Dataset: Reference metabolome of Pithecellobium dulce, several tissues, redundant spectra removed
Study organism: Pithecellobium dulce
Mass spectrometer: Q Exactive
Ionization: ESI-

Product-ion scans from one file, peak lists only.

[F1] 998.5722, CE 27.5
>70%: 70.0257. 10-30%: 859.0051	898.6156	817.0764.

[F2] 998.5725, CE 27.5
>70%: 70.2427. 10-30%: 325.7722	131.4995	356.7321	384.6483	140.8046	153.1862.

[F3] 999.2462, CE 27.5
>70%: 551.1431. 30-70%: 96.9602	465.1433. 10-30%: 507.1539	552.1465. <10%: 466.1473	79.9574	103.0039.

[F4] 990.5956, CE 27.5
>70%: 78.9591	476.2782. 10-30%: 171.0065	152.9961	477.2809. <10%: 96.9698.

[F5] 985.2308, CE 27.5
>70%: 551.1433. 30-70%: 96.9602	465.1436. 10-30%: 507.1540	552.1464. <10%: 466.1470	116.9288	79.9575	103.0039.

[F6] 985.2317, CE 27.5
>70%: 551.1432. 30-70%: 96.9602	465.1434. 10-30%: 507.1541	552.1465. <10%: 466.1465	116.9287	79.9574	103.0038	433.0774.

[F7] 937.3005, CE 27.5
>70%: 463.0879. 30-70%: 300.0276	271.0245	301.0347. 10-30%: 255.0297	464.0916. <10%: 151.0039	243.0298	178.9988.

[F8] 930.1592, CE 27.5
>70%: 433.0773. 30-70%: 300.0274	301.0349. 10-30%: 497.2099	271.0245	96.9602	434.0808	255.0296. <10%: 495.1926	151.0037	496.1962	85.0296	302.0385.

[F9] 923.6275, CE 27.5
>70%: 277.2172. <10%: 278.2206.

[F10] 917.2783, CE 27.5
>70%: 453.1799. 30-70%: 96.9602. 10-30%: 454.1831.

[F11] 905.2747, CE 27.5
>70%: 433.0773. 30-70%: 300.0275	301.0348. 10-30%: 271.0244	255.0297	471.1902	434.0807. <10%: 151.0038	96.9602	178.9987	243.0296	302.0382.

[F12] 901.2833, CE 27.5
>70%: 453.1794. 30-70%: 96.9602. 10-30%: 454.1827. <10%: 452.1676	451.1642.

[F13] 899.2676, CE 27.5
>70%: 451.1641. 30-70%: 96.9602. 10-30%: 452.1674. <10%: 453.1793.

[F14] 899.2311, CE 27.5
>70%: 465.1433. 30-70%: 96.9602. 10-30%: 466.1463.

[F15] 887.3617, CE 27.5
>70%: 453.1799. 30-70%: 96.9602. 10-30%: 454.1830.

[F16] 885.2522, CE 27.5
>70%: 451.1641. 30-70%: 96.9602. 10-30%: 452.1671.

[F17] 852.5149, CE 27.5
>70%: 61.9883.

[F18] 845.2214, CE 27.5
>70%: 411.1329. 30-70%: 96.9602. <10%: 412.1361.

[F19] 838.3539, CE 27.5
>70%: 61.9883.

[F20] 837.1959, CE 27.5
>70%: 96.9602	405.0861. 30-70%: 241.0023. <10%: 79.9574	406.0896	138.9709	80.9652.

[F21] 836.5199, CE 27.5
>70%: 61.9883.

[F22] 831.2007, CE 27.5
>70%: 433.0774. 30-70%: 300.0275	301.0348	271.0245. 10-30%: 255.0298	397.1147	434.0809. <10%: 151.0038	243.0299.

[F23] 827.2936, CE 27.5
>70%: 465.1432. 30-70%: 96.9602. 10-30%: 466.1465.

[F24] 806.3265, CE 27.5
>70%: 61.9883.

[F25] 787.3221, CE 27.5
>70%: 657.2207	339.0986	321.0880. 10-30%: 295.1089	689.2486	279.0771	658.2242	253.0977	252.0903	639.2097	160.0407	293.0928	335.1243	340.1020. <10%: 322.0912	61.9882	148.0407	59.0138	267.1141	96.9603	251.0820	278.0683	690.2483	273.1246	122.0614	265.0978	277.0992	106.0664	280.0830.

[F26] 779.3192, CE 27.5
>70%: 451.1641. 30-70%: 96.9602. 10-30%: 452.1678. <10%: 566.2148	567.2208.

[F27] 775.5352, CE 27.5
>70%: 61.9883.

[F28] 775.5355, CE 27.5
>70%: 61.9883.

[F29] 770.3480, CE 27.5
>70%: 61.9883.

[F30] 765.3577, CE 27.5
>70%: 88.9882. 10-30%: 89.0245	60.9931.

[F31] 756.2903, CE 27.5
>70%: 300.0275	693.2934. 30-70%: 271.0247. 10-30%: 255.0297	301.0336	694.2970	61.9883	243.0300. <10%: 151.0039	272.0291	178.9987.

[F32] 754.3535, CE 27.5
>70%: 61.9883.

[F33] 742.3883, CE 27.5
>70%: 61.9883.

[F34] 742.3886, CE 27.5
>70%: 61.9883.

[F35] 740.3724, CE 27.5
>70%: 61.9883.

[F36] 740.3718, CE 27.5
>70%: 61.9883.

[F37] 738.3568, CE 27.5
>70%: 61.9883.

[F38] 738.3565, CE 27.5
>70%: 61.9883.

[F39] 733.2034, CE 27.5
>70%: 96.9602. 30-70%: 733.2032. <10%: 79.9574	328.1317.

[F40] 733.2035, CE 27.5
>70%: 96.9602. 30-70%: 733.2036. 10-30%: 411.1331. <10%: 79.9575	328.1315.
